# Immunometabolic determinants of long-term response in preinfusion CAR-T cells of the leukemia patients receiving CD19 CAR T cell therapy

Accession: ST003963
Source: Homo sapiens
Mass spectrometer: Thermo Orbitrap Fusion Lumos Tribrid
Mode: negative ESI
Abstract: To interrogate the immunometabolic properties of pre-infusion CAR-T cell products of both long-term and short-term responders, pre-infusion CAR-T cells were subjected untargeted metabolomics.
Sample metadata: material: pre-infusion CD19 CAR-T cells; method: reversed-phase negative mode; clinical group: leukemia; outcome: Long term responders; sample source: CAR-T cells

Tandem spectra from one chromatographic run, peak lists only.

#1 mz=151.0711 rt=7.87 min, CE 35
mz,intensity
86.0511,38
88.0667,98
106.0772,100
130.9946,4
133.0599,3
151.0704,37

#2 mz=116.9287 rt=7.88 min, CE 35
mz,intensity
73.0291,5
99.9254,100
116.9281,84

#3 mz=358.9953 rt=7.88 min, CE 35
mz,intensity
92.9954,10
202.9922,11
204.9887,10
222.9982,11
230.9870,16
232.9838,9
250.9931,24
252.9890,8
254.9857,100
258.9818,7
258.9986,7
270.9990,14
274.9918,20
278.9874,32
279.0052,8
290.9860,18
298.9937,31
318.9807,27
319.0005,18
338.9872,20
339.0068,11
358.9937,25

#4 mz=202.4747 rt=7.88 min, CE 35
mz,intensity
57.0322,5
66.9988,6
99.0049,7
99.9253,8
114.0450,5
116.9282,61
116.9953,100
117.9285,13
153.1831,6
154.9922,28
164.1801,6
182.9871,47

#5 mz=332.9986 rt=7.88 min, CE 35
mz,intensity
116.9953,30
140.9953,22
178.9919,83
206.9866,37
209.0025,24
216.9884,76
224.9958,26
226.9932,23
228.9888,54
244.9836,94
246.9992,26
248.9948,38
252.9890,62
264.9893,54
266.9851,26
272.9781,100
272.9955,77
292.9843,99
293.0022,54
312.9908,70
313.0089,38
332.9971,84

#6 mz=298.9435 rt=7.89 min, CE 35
mz,intensity
79.9570,27
82.9604,2
92.9953,4
98.9554,12
116.9952,2
146.9871,10
168.9887,2
182.9871,3
190.9921,4
192.9889,3
204.9886,2
208.9836,4
210.9981,2
218.9865,4
228.9900,2
231.0043,2
238.9931,7
258.9811,2
258.9991,5
278.9858,6
279.0050,4
298.9422,100

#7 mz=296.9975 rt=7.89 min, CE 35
mz,intensity
68.9954,11
112.9852,9
116.9954,9
132.9903,6
140.9953,16
161.0016,6
166.9920,8
173.0011,6
178.9921,11
183.0117,29
184.0199,8
188.9964,7
190.9919,19
216.9909,6
226.9934,10
228.9889,72
236.9968,10
248.9952,44
256.9837,100
276.9897,74
277.0087,11
296.9962,98

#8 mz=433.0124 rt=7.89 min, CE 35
mz,intensity
152.9960,25
209.0014,20
229.0078,50
240.9888,76
249.0138,64
256.9840,27
260.9953,27
264.9894,23
266.9868,23
268.9835,100
269.0199,48
278.9854,28
288.9894,80
289.0261,32
304.9839,22
306.9806,28
308.9962,58
312.9904,23
324.9900,23
329.0026,32
332.9968,20
392.9969,19

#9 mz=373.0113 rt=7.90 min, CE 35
mz,intensity
178.9922,15
206.9867,7
216.9888,18
228.9888,95
244.9835,13
246.9994,8
248.9950,100
264.9891,20
266.9857,19
269.0011,46
272.9781,12
272.9965,9
284.9783,7
284.9955,10
289.0072,14
292.9842,27
312.9901,27
332.9778,15
332.9968,18
352.9833,9
353.0029,14
373.0094,15

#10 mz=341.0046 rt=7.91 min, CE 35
mz,intensity
92.9954,21
116.9955,15
194.9871,16
204.9887,27
216.9886,100
232.9839,25
233.0024,16
236.9953,70
240.9899,25
252.9890,52
254.9857,51
257.0018,21
260.9782,16
260.9965,22
272.9950,21
280.9838,67
281.0029,25
300.9902,67
301.0097,17
320.9776,35
320.9967,43
341.0033,41

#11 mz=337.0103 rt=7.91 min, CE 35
mz,intensity
116.9953,20
154.9922,19
166.9920,14
190.9922,22
204.9888,27
210.9981,15
228.9889,88
232.9837,28
240.9887,19
248.9952,56
252.9897,16
256.9837,100
257.0025,22
268.9838,30
270.9802,15
276.9897,82
277.0082,16
296.9786,14
296.9961,91
316.9840,47
317.0029,27
337.0092,19

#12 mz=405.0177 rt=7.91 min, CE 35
mz,intensity
112.9852,7
231.0043,7
238.9928,11
240.9887,100
254.9861,11
256.9835,11
260.9946,82
268.9834,8
276.9891,10
278.9851,9
281.0009,73
284.9779,10
296.9955,6
301.0072,24
304.9841,19
321.0138,8
324.9903,21
344.9771,11
344.9968,14
364.9834,7
365.0028,13
384.9899,8
